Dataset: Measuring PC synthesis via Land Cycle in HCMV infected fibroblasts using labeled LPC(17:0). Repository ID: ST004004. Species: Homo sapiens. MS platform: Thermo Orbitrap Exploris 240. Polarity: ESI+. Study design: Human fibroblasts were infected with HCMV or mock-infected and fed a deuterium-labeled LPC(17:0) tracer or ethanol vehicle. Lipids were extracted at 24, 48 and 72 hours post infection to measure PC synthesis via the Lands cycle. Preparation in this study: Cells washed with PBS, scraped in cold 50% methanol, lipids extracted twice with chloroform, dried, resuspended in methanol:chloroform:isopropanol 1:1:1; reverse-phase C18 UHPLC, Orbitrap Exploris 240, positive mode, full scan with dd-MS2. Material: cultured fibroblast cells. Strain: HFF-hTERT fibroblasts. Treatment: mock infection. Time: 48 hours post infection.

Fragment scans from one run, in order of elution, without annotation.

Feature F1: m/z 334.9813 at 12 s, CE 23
ms2 <- data.frame(Mz = c(205.0233, 113.8453, 207.7893, 60.0282, 67.0222, 102.8525),
  relInt = c(100, 48, 39, 38, 36, 36))

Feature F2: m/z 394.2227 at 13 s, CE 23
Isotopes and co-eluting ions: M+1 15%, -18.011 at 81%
ms2 <- data.frame(Mz = c(88.9782, 273.8647, 295.7354, 60.0883, 229.7452, 238.9213, 164.1442),
  relInt = c(100, 91, 87, 74, 73, 73, 72))

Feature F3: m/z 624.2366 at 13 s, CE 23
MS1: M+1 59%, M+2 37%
ms2 <- data.frame(Mz = c(239.0949, 295.1039, 369.1216, 74.9800, 261.3041, 226.1488, 209.8181, 272.9218, 398.2942, 108.9791, 199.9080, 273.2168, 99.1388),
  relInt = c(100, 90, 84, 71, 70, 69, 65, 65, 64, 63, 61, 61, 61))

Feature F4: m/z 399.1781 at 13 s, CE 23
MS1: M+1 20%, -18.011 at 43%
ms2 <- data.frame(Mz = c(399.1776, 389.2968, 69.0119, 117.8403, 95.9009, 85.8646, 77.0966),
  relInt = c(100, 3, 3, 2, 2, 2, 2))

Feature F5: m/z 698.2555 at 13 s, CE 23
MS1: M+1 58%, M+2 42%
ms2 <- data.frame(Mz = c(239.0945, 295.1029, 221.0851, 299.0609, 369.1223, 214.2516),
  relInt = c(100, 88, 85, 75, 69, 62))

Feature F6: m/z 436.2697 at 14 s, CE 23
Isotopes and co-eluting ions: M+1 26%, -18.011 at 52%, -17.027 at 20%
ms2 <- data.frame(Mz = c(351.1526, 70.6456, 57.3270, 83.4605, 115.7573, 143.3035, 380.2178),
  relInt = c(100, 96, 92, 92, 91, 88, 76))

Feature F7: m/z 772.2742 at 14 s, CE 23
ms2 <- data.frame(Mz = c(601.8985, 406.8588, 185.0222, 222.1068, 312.8516),
  relInt = c(100, 91, 86, 85, 73))

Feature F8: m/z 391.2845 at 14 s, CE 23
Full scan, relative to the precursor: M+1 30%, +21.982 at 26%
ms2 <- data.frame(Mz = c(66.8616, 110.0507, 265.2928, 57.3378, 206.4774, 97.2154, 114.8070),
  relInt = c(100, 92, 89, 87, 86, 82, 79))

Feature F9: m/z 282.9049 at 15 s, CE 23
ms2 <- data.frame(Mz = c(88.9780, 80.9645, 54.9312, 154.0077, 200.9711, 188.2020, 196.7785),
  relInt = c(100, 75, 68, 66, 65, 63, 58))

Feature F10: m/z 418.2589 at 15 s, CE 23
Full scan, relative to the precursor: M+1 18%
ms2 <- data.frame(Mz = c(50.9940, 65.9686, 107.8865, 102.0965, 284.7937, 154.8823),
  relInt = c(100, 98, 90, 88, 86, 81))

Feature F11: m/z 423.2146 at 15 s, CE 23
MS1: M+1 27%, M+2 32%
ms2 <- data.frame(Mz = c(423.2143, 110.9912, 161.0206, 58.9240, 159.1334, 391.8307, 241.8216, 61.8967),
  relInt = c(100, 9, 8, 8, 8, 8, 8, 8))

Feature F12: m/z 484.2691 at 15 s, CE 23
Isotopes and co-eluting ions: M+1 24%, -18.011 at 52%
ms2 <- data.frame(Mz = c(484.2753, 383.0799, 402.2941, 210.1034, 315.9708, 221.8529, 425.9102, 176.0471),
  relInt = c(100, 40, 39, 38, 38, 38, 38, 36))

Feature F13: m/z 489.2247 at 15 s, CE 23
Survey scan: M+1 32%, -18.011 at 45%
ms2 <- data.frame(Mz = c(489.2252, 400.9859, 239.1102, 215.0220, 88.9782, 65.0809, 237.1353),
  relInt = c(100, 8, 7, 7, 7, 7, 6))

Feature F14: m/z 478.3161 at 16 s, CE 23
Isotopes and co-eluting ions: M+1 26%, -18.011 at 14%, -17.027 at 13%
ms2 <- data.frame(Mz = c(106.0905, 197.0418, 123.9384, 463.0461, 127.9655, 420.2759, 223.0227, 51.9703),
  relInt = c(100, 98, 98, 97, 94, 91, 85, 84))

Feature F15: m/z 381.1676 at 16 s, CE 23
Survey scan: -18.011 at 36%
ms2 <- data.frame(Mz = c(381.1671, 68.0345, 269.9422, 153.8352, 53.9339, 70.9609),
  relInt = c(100, 8, 8, 7, 7, 7))

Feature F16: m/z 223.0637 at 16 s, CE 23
ms2 <- data.frame(Mz = c(223.0635, 96.9978, 81.8839, 120.0617, 138.9649),
  relInt = c(100, 13, 12, 12, 11))

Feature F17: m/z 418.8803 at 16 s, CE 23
ms2 <- data.frame(Mz = c(303.6842, 335.9888, 135.0928, 149.1409, 312.0796, 159.1527, 312.2589, 281.1513),
  relInt = c(100, 96, 91, 89, 88, 85, 85, 82))

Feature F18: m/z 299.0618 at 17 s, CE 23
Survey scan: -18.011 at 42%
ms2 <- data.frame(Mz = c(299.0623, 141.0629, 68.9073, 259.0261, 55.9088, 61.9181, 259.0438),
  relInt = c(100, 64, 63, 61, 56, 56, 56))

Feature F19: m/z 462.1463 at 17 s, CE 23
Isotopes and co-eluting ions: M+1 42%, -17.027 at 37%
ms2 <- data.frame(Mz = c(213.8903, 369.7514, 87.0792, 284.7738, 279.2053, 202.1370),
  relInt = c(100, 97, 88, 84, 84, 82))

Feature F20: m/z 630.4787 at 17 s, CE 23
ms2 <- data.frame(Mz = c(328.9955),
  relInt = c(100))

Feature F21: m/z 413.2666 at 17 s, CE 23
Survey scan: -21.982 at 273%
ms2 <- data.frame(Mz = c(413.2655, 75.9872, 326.2827, 390.8139),
  relInt = c(100, 17, 16, 14))

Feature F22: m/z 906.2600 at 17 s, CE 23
ms2 <- data.frame(Mz = c(355.0704, 429.0888, 833.4099, 426.1688, 152.8529, 164.1870, 403.6791),
  relInt = c(100, 58, 43, 41, 39, 38, 35))

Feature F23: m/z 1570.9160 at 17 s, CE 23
ms2 <- data.frame(Mz = c(683.1480, 379.5262, 353.9532, 167.3780, 336.2834, 575.2151, 169.3650),
  relInt = c(100, 99, 98, 96, 90, 89, 88))

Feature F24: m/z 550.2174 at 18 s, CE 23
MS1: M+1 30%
ms2 <- data.frame(Mz = c(96.6654, 183.2770, 159.7320, 143.1873, 303.4008, 69.5573, 434.1700),
  relInt = c(100, 99, 95, 94, 92, 90, 88))

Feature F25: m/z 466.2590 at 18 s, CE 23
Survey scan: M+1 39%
ms2 <- data.frame(Mz = c(435.4124, 407.2031, 171.9797, 291.9525, 374.8013, 262.3090, 96.1246, 381.3821),
  relInt = c(100, 98, 98, 96, 94, 91, 91, 87))

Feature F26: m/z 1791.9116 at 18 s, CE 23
ms2 <- data.frame(Mz = c(1329.2983, 955.3017, 176.0205, 347.8113, 170.5509, 764.8156, 180.7999, 754.5817, 454.8319, 218.3327, 260.4029),
  relInt = c(100, 94, 89, 88, 86, 84, 83, 82, 80, 78, 76))

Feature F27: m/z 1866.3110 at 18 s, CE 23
ms2 <- data.frame(Mz = c(707.1145, 1769.2557, 1127.4541, 289.5520, 892.5385, 469.0541, 574.3054, 293.9262, 654.8572, 373.6574),
  relInt = c(100, 88, 87, 87, 85, 84, 82, 78, 76, 73))

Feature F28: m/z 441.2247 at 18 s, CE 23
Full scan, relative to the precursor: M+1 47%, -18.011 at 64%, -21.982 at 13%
ms2 <- data.frame(Mz = c(441.2245, 312.1102, 202.2390, 226.0794),
  relInt = c(100, 5, 5, 4))

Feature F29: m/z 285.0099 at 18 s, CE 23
ms2 <- data.frame(Mz = c(274.1989, 61.0407, 244.8419, 178.8512),
  relInt = c(100, 91, 87, 83))

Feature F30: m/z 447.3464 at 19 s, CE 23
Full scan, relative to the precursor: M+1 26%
ms2 <- data.frame(Mz = c(429.1472, 52.4041, 105.7824, 175.7116, 89.8305, 59.1239, 67.1243, 68.8372, 441.3399, 153.2200, 289.1039, 72.7317),
  relInt = c(100, 96, 91, 88, 86, 86, 86, 81, 80, 79, 77, 73))

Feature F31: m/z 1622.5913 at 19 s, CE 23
ms2 <- data.frame(Mz = c(297.8846, 505.0178, 174.9142),
  relInt = c(100, 98, 91))

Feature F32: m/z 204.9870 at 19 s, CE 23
ms2 <- data.frame(Mz = c(204.9871, 61.9095, 73.0396, 114.8947, 89.0709),
  relInt = c(100, 9, 8, 8, 7))

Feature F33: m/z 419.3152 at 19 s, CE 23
ms2 <- data.frame(Mz = c(325.9350, 140.9981, 67.9731, 274.8593, 367.8947),
  relInt = c(100, 100, 99, 97, 92))

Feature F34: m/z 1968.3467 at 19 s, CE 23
ms2 <- data.frame(Mz = c(1336.3065, 171.4214, 1075.2643, 1106.0872, 1111.5457, 731.4830, 184.2748, 345.7404, 246.5648, 440.7838, 406.2515, 1164.2056, 444.0903),
  relInt = c(100, 94, 93, 88, 81, 80, 79, 78, 78, 77, 75, 72, 71))

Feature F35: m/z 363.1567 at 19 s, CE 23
ms2 <- data.frame(Mz = c(363.1573, 233.0546, 322.1873, 51.0529, 54.9757, 327.9373),
  relInt = c(100, 48, 23, 22, 20, 20))

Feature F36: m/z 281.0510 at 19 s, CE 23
ms2 <- data.frame(Mz = c(281.0516, 238.0067, 103.0904),
  relInt = c(100, 33, 29))

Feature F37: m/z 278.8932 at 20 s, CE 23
ms2 <- data.frame(Mz = c(82.1022, 144.9657, 69.0675, 67.9646, 251.2378),
  relInt = c(100, 93, 90, 88, 83))

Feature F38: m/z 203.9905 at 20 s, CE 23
ms2 <- data.frame(Mz = c(203.9907, 52.0343, 167.9128, 91.9515),
  relInt = c(100, 14, 14, 14))

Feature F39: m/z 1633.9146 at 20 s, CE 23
ms2 <- data.frame(Mz = c(204.7800, 359.9140, 273.3902, 192.0832),
  relInt = c(100, 96, 90, 85))

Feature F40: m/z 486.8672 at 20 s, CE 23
ms2 <- data.frame(Mz = c(57.2871, 150.1703, 154.0925),
  relInt = c(100, 85, 83))

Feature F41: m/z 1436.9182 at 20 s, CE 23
ms2 <- data.frame(Mz = c(1251.4799, 1176.1055, 240.7811, 281.9214),
  relInt = c(100, 94, 85, 83))

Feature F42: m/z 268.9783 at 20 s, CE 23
ms2 <- data.frame(Mz = c(218.2981, 134.0102, 62.1689, 61.9334, 84.7076, 142.4272, 77.4129, 207.4236, 62.4703, 87.6868),
  relInt = c(100, 89, 88, 87, 83, 82, 80, 78, 77, 75))

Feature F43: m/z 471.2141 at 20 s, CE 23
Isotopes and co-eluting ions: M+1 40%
ms2 <- data.frame(Mz = c(471.2128, 203.0710, 445.9172, 423.4756, 231.9353, 73.0042),
  relInt = c(100, 21, 21, 21, 20, 19))

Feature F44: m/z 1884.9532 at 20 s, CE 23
ms2 <- data.frame(Mz = c(668.9020, 1296.0585, 1725.6649, 176.3278, 1397.2972, 330.4928, 779.3951, 302.4135, 274.5391),
  relInt = c(100, 86, 86, 83, 80, 77, 69, 68, 68))

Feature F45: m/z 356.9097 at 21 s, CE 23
ms2 <- data.frame(Mz = c(73.0468, 287.0066, 91.0573, 285.0080, 266.0972, 311.1185, 135.9190, 124.1615, 290.3152, 241.0739, 57.9680, 173.8851),
  relInt = c(100, 93, 81, 77, 69, 63, 59, 57, 57, 55, 50, 50))

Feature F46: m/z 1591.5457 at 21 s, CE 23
ms2 <- data.frame(Mz = c(554.5312, 161.4893, 171.7509, 389.2274, 361.0064),
  relInt = c(100, 98, 95, 95, 90))

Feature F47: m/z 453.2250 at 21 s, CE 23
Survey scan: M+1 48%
ms2 <- data.frame(Mz = c(453.2249, 161.9899, 218.8687, 88.9780, 103.8744, 195.0844, 438.4805, 54.9215, 314.7711),
  relInt = c(100, 39, 35, 34, 33, 33, 32, 30, 29))

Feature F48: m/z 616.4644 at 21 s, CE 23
ms2 <- data.frame(Mz = c(247.1119, 128.1394, 150.1461, 295.3539),
  relInt = c(100, 79, 79, 78))

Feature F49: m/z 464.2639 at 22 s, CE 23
ms2 <- data.frame(Mz = c(291.2288, 283.9130, 229.7555, 52.9588),
  relInt = c(100, 99, 98, 90))

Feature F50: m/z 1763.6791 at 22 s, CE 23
ms2 <- data.frame(Mz = c(306.3131, 208.2041, 191.3134, 677.3859, 216.0387),
  relInt = c(100, 90, 88, 87, 82))

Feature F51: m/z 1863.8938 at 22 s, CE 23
ms2 <- data.frame(Mz = c(845.9034, 302.8271, 1285.3290, 219.9424, 183.4481, 160.2505, 1115.9861, 264.8667),
  relInt = c(100, 96, 95, 93, 90, 88, 87, 86))

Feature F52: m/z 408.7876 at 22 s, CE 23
ms2 <- data.frame(Mz = c(290.6147, 138.8311, 176.6911),
  relInt = c(100, 92, 91))

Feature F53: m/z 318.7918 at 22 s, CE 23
ms2 <- data.frame(Mz = c(140.8107, 193.5520, 288.3187, 51.3726, 146.6333, 251.9037, 173.5004),
  relInt = c(100, 91, 91, 89, 88, 88, 84))

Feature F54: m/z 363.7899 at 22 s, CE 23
ms2 <- data.frame(Mz = c(51.0054, 91.9635, 240.9562),
  relInt = c(100, 99, 91))

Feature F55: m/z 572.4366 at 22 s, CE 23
ms2 <- data.frame(Mz = c(459.6862, 112.1237, 201.8155, 453.1707),
  relInt = c(100, 88, 82, 79))

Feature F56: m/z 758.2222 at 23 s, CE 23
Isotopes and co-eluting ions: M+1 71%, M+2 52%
ms2 <- data.frame(Mz = c(299.0617, 429.0888, 503.1073, 355.0699, 415.0360, 359.0290, 281.0513, 239.0953, 221.0848, 167.0558, 341.0174, 225.0434, 149.0450, 295.1037, 489.8481, 151.0875, 178.8526, 264.1530),
  relInt = c(100, 50, 46, 40, 38, 29, 22, 15, 10, 10, 7, 6, 6, 6, 4, 4, 4, 4))

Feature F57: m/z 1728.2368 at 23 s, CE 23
ms2 <- data.frame(Mz = c(335.9138, 301.5248, 213.2231, 190.2421, 179.5205, 417.2616),
  relInt = c(100, 99, 96, 92, 85, 85))

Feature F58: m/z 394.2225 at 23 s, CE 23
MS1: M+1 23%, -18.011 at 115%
ms2 <- data.frame(Mz = c(261.1371, 333.0262, 287.6938, 339.7112, 375.9454),
  relInt = c(100, 97, 97, 96, 95))

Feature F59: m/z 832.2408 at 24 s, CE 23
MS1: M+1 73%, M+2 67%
ms2 <- data.frame(Mz = c(355.0697, 299.0623, 415.0359, 281.0522, 429.0899, 599.8339, 444.8570, 505.9976, 102.9159, 202.2439),
  relInt = c(100, 29, 20, 16, 12, 9, 8, 8, 8, 7))

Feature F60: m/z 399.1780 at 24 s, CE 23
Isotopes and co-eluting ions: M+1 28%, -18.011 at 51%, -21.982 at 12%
ms2 <- data.frame(Mz = c(399.1775, 283.7726, 53.9848, 87.1094, 169.1340),
  relInt = c(100, 2, 2, 2, 2))
